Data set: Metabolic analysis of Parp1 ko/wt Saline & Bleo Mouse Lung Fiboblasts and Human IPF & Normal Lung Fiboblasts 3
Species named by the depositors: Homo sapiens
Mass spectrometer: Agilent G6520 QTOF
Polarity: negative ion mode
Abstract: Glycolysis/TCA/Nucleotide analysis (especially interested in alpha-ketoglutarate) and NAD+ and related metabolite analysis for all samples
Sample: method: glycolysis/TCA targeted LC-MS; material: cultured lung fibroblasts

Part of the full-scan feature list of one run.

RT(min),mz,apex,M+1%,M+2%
28.02,897.015,9.1e2,-,-
28.02,183.008,8.2e2,-,-
28.02,1046.006,8.1e2,-,-
28.02,693.971,8.0e2,-,-
28.02,603.959,7.6e2,-,-
28.05,281.245,1.0e3,-,-
28.05,325.184,7.7e2,-,-
28.07,792.567,1.3e3,-,-
28.10,171.138,1.3e3,-,-
28.10,248.041,1.1e3,-,-
28.10,339.030,9.9e2,-,-
28.12,700.513,8.7e2,-,-
28.13,116.969,9.2e2,-,-
28.17,768.530,1.3e3,-,-
28.17,345.088,9.7e2,-,-
28.17,176.985,8.0e2,-,-
28.17,748.511,7.2e2,-,-
28.18,780.026,1.3e3,-,-
28.20,248.045,1.3e3,-,-
28.20,121.032,8.7e2,-,-
28.20,209.067,8.7e2,-,-
28.20,844.610,8.2e2,-,-
28.22,794.558,1.0e3,-,-
28.22,130.086,7.8e2,-,-
28.25,750.537,9.7e2,-,-
28.27,297.151,7.9e2,-,-
28.32,265.147,1.1e3,-,-
28.32,129.090,8.5e2,-,-
28.32,747.504,7.7e2,-,-
28.32,174.987,7.3e2,-,-
28.33,271.156,8.7e2,-,-
28.35,856.977,1.2e3,-,-
28.37,248.041,1.3e3,-,-
28.37,258.920,7.8e2,-,-
28.38,751.535,7.3e2,57,-
28.40,766.537,8.7e2,39,-
28.42,345.090,9.3e2,-,-
28.45,286.911,1.0e3,-,-
28.48,274.051,1.4e3,-,-
28.50,281.246,1.0e3,-,-
